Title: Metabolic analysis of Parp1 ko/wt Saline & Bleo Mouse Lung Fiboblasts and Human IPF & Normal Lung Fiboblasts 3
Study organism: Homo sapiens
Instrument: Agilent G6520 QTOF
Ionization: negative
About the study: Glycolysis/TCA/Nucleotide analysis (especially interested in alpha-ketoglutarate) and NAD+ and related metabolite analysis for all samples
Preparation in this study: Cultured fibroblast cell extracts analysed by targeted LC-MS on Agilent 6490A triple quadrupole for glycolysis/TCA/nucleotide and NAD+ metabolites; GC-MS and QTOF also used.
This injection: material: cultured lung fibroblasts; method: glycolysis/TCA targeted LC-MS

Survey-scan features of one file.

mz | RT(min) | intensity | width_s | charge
150.933 | 30.19 | 8.5e2 | 9 | -
796.013 | 30.19 | 7.8e2 | 14 | -
347.005 | 30.19 | 7.7e2 | 17 | -
603.960 | 30.19 | 7.3e2 | 92 | -
194.905 | 30.22 | 1.3e3 | 11 | -
345.089 | 30.22 | 8.5e2 | 29 | -
171.137 | 30.25 | 1.5e3 | 38 | -
263.053 | 30.25 | 1.4e3 | 41 | -
711.474 | 30.25 | 8.1e2 | 110 | -
299.002 | 30.29 | 9.7e2 | 43 | -
693.974 | 30.32 | 7.9e2 | 21 | -
693.967 | 30.35 | 7.6e2 | 19 | -
129.093 | 30.37 | 7.6e2 | 18 | -
174.954 | 30.37 | 7.4e2 | 22 | -
227.203 | 30.39 | 1.2e3 | 4 | -
725.505 | 30.40 | 1.0e3 | 81 | -
173.955 | 30.42 | 8.1e2 | 31 | -
176.044 | 30.45 | 1.9e3 | 160 | -
269.246 | 30.45 | 7.7e2 | 26 | -
1007.999 | 30.47 | 9.2e2 | 13 | -
199.168 | 30.49 | 8.8e2 | 37 | -
208.071 | 30.50 | 1.4e3 | 52 | -
941.008 | 30.50 | 8.1e2 | 5 | -
176.986 | 30.54 | 1.2e3 | 94 | -
684.602 | 30.55 | 2.9e3 | 205 | -
305.019 | 30.55 | 1.0e3 | 26 | -
286.910 | 30.55 | 8.7e2 | 20 | -
263.052 | 30.57 | 1.4e3 | 39 | -
225.078 | 30.57 | 7.3e2 | 34 | -
194.906 | 30.59 | 1.3e3 | 30 | -
686.606 | 30.60 | 1.6e3 | 161 | -
685.605 | 30.62 | 1.5e3 | 183 | -
724.983 | 30.62 | 9.3e2 | 44 | -
211.063 | 30.62 | 7.5e2 | 19 | -
171.101 | 30.64 | 9.0e2 | 23 | -
227.200 | 30.65 | 1.4e3 | 34 | -
129.090 | 30.67 | 1.0e3 | 40 | -
157.122 | 30.70 | 2.1e3 | 237 | -
723.482 | 30.70 | 1.4e3 | 21 | -
325.015 | 30.70 | 7.3e2 | 12 | -
143.107 | 30.72 | 1.2e3 | 134 | -
683.586 | 30.74 | 8.7e2 | 9 | -
121.034 | 30.75 | 1.1e3 | 29 | -
209.070 | 30.77 | 8.3e2 | 32 | -
177.038 | 30.79 | 9.9e2 | 14 | -
129.089 | 30.79 | 7.2e2 | 14 | -
154.945 | 30.84 | 2.3e3 | 15 | -
253.217 | 30.85 | 9.8e2 | 18 | -
150.934 | 30.85 | 7.2e2 | 31 | -
417.070 | 30.85 | 7.2e2 | 16 | -
1008.000 | 30.87 | 9.4e2 | 44 | -
284.266 | 30.90 | 1.4e3 | 22 | -
143.109 | 30.90 | 1.1e3 | 5 | -
194.906 | 30.92 | 1.5e3 | 59 | -
173.003 | 30.94 | 1.0e3 | 21 | -
724.488 | 30.97 | 1.4e3 | 146 | -
235.179 | 30.97 | 1.3e3 | 46 | -
271.081 | 31.00 | 8.7e2 | 10 | -
807.989 | 31.02 | 2.0e3 | 21 | -
303.231 | 31.02 | 9.2e2 | 17 | -
935.966 | 31.02 | 8.4e2 | 6 | -
999.011 | 31.02 | 8.2e2 | 11 | -
305.019 | 31.02 | 8.2e2 | 18 | -
298.999 | 31.02 | 7.9e2 | 14 | -
151.054 | 31.04 | 2.3e3 | 7 | -
258.919 | 31.04 | 9.8e2 | 30 | -
262.060 | 31.04 | 8.0e2 | 34 | -
796.021 | 31.04 | 7.8e2 | 50 | -
129.092 | 31.05 | 7.5e2 | 30 | -
92.928 | 31.09 | 8.8e2 | 24 | -
325.017 | 31.09 | 8.0e2 | 19 | -
177.039 | 31.09 | 7.9e2 | 10 | -
263.051 | 31.12 | 1.2e3 | 8 | -
673.479 | 31.12 | 8.6e2 | 77 | -
248.042 | 31.15 | 1.4e3 | 52 | -
311.167 | 31.17 | 1.6e3 | 46 | -
135.892 | 31.17 | 7.5e2 | 15 | -
176.983 | 31.19 | 7.7e2 | 10 | -
469.941 | 31.24 | 7.6e2 | 19 | -
305.247 | 31.24 | 7.3e2 | 58 | -
305.022 | 31.25 | 1.2e3 | 25 | -
121.031 | 31.25 | 1.1e3 | 10 | -
969.002 | 31.25 | 7.4e2 | 14 | -
154.946 | 31.27 | 2.3e3 | 262 | -
174.954 | 31.27 | 9.1e2 | 10 | -
286.912 | 31.32 | 8.4e2 | 41 | -
235.178 | 31.34 | 1.2e3 | 13 | -
999.015 | 31.37 | 7.6e2 | 34 | -
250.038 | 31.39 | 7.7e2 | 27 | -
174.988 | 31.40 | 9.7e2 | 27 | -
417.072 | 31.40 | 7.3e2 | 15 | -
116.973 | 31.42 | 9.8e2 | 8 | -
279.232 | 31.42 | 7.9e2 | 50 | -
128.034 | 31.47 | 1.4e3 | 206 | -
176.989 | 31.47 | 9.6e2 | 33 | -
725.502 | 31.50 | 1.0e3 | 34 | -
183.005 | 31.50 | 8.7e2 | 32 | -
263.052 | 31.54 | 1.5e3 | 66 | -
248.045 | 31.55 | 1.3e3 | 5 | -
969.003 | 31.55 | 1.0e3 | 50 | -
699.488 | 31.55 | 7.1e2 | 46 | -
177.040 | 31.57 | 7.1e2 | 8 | -
121.032 | 31.59 | 1.1e3 | 10 | -
258.921 | 31.59 | 1.0e3 | 17 | -
271.158 | 31.60 | 7.6e2 | 14 | -
248.041 | 31.62 | 1.3e3 | 7 | -
113.023 | 31.62 | 7.5e2 | 6 | -
281.248 | 31.64 | 1.7e3 | 51 | -
724.493 | 31.64 | 1.3e3 | 10 | -
298.998 | 31.65 | 8.8e2 | 13 | -
279.227 | 31.69 | 7.4e2 | 9 | -
1031.009 | 31.70 | 8.0e2 | 55 | -
129.093 | 31.70 | 7.6e2 | 10 | -
250.035 | 31.72 | 7.4e2 | 17 | -
253.216 | 31.74 | 1.4e3 | 34 | -
274.050 | 31.75 | 1.3e3 | 43 | -
286.911 | 31.75 | 7.8e2 | 41 | -
181.000 | 31.77 | 7.1e2 | 12 | -
121.036 | 31.79 | 9.4e2 | 15 | -
258.917 | 31.79 | 8.0e2 | 7 | -
209.068 | 31.80 | 7.9e2 | 68 | -
299.003 | 31.80 | 7.6e2 | 13 | -
130.087 | 31.82 | 8.1e2 | 12 | -
935.963 | 31.84 | 7.9e2 | 11 | -
339.030 | 31.84 | 7.8e2 | 10 | -
136.932 | 31.85 | 8.3e2 | 22 | -
176.989 | 31.87 | 9.1e2 | 5 | -
151.053 | 31.89 | 9.6e2 | 23 | -
269.248 | 31.89 | 8.9e2 | 7 | -
121.032 | 31.90 | 1.1e3 | 51 | -
274.053 | 31.90 | 1.0e3 | 8 | -
325.020 | 31.90 | 8.3e2 | 18 | -
999.016 | 31.90 | 7.4e2 | 60 | -
235.179 | 31.92 | 1.3e3 | 41 | -
271.082 | 31.92 | 7.7e2 | 17 | -
357.931 | 31.99 | 8.3e2 | 19 | -
173.956 | 31.99 | 7.2e2 | 41 | -
1034.989 | 32.00 | 9.5e2 | 214 | -
299.000 | 32.00 | 9.4e2 | 7 | -
248.042 | 32.02 | 1.3e3 | 26 | -
723.491 | 32.04 | 9.5e2 | 8 | -
199.170 | 32.05 | 7.6e2 | 8 | -
311.168 | 32.07 | 1.3e3 | 38 | -
723.486 | 32.09 | 1.1e3 | 60 | -
305.023 | 32.14 | 7.7e2 | 12 | -
136.935 | 32.15 | 7.8e2 | 28 | -
828.990 | 32.15 | 7.4e2 | 9 | -
724.496 | 32.17 | 8.4e2 | 14 | -
129.092 | 32.19 | 8.5e2 | 35 | -
339.030 | 32.20 | 7.2e2 | 9 | -
143.108 | 32.22 | 1.1e3 | 8 | -
177.040 | 32.22 | 9.7e2 | 35 | -
269.247 | 32.24 | 9.2e2 | 18 | -
281.246 | 32.25 | 1.8e3 | 18 | -
171.137 | 32.25 | 1.7e3 | 97 | -
235.180 | 32.25 | 1.3e3 | 142 | -
121.035 | 32.25 | 1.1e3 | 22 | -
715.974 | 32.25 | 9.8e2 | 19 | -
347.011 | 32.25 | 8.7e2 | 31 | -
150.934 | 32.25 | 8.2e2 | 104 | -
882.021 | 32.25 | 7.5e2 | 17 | -
785.976 | 32.27 | 1.1e3 | 7 | -
293.178 | 32.29 | 8.8e2 | 20 | -
724.980 | 32.30 | 8.0e2 | 15 | -
174.991 | 32.32 | 9.3e2 | 10 | -
263.053 | 32.34 | 1.2e3 | 45 | -
210.930 | 32.35 | 1.3e3 | 32 | -
284.263 | 32.39 | 1.0e3 | 7 | -
345.086 | 32.39 | 8.1e2 | 29 | -
194.905 | 32.42 | 1.2e3 | 94 | -
785.980 | 32.47 | 1.0e3 | 7 | -
151.054 | 32.47 | 9.5e2 | 85 | -
856.979 | 32.49 | 1.4e3 | 114 | -
969.005 | 32.49 | 7.9e2 | 29 | -
249.974 | 32.49 | 7.7e2 | 42 | -
177.041 | 32.50 | 8.0e2 | 9 | -
232.924 | 32.52 | 1.3e3 | 18 | -
281.249 | 32.52 | 1.3e3 | 6 | -
1031.015 | 32.57 | 1.2e3 | 106 | -
968.991 | 32.57 | 7.9e2 | 6 | -
347.009 | 32.57 | 7.5e2 | 15 | -
682.588 | 32.62 | 9.0e2 | 106 | -
121.035 | 32.64 | 1.0e3 | 11 | -
693.970 | 32.65 | 1.1e3 | 121 | -
1007.997 | 32.65 | 1.0e3 | 117 | -
1046.004 | 32.67 | 9.8e2 | 33 | -
417.072 | 32.67 | 8.6e2 | 65 | -
152.933 | 32.67 | 8.3e2 | 17 | -
223.020 | 32.67 | 7.5e2 | 23 | -
994.030 | 32.67 | 7.4e2 | 101 | -
357.930 | 32.67 | 7.3e2 | 29 | -
253.217 | 32.69 | 1.2e3 | 59 | -
305.020 | 32.69 | 1.1e3 | 33 | -
345.091 | 32.69 | 7.6e2 | 25 | -
227.201 | 32.70 | 1.6e3 | 145 | -
725.505 | 32.70 | 9.3e2 | 52 | -
724.984 | 32.72 | 7.1e2 | 39 | -
279.232 | 32.74 | 9.0e2 | 104 | -
271.085 | 32.74 | 8.2e2 | 81 | -
174.990 | 32.75 | 7.9e2 | 10 | -
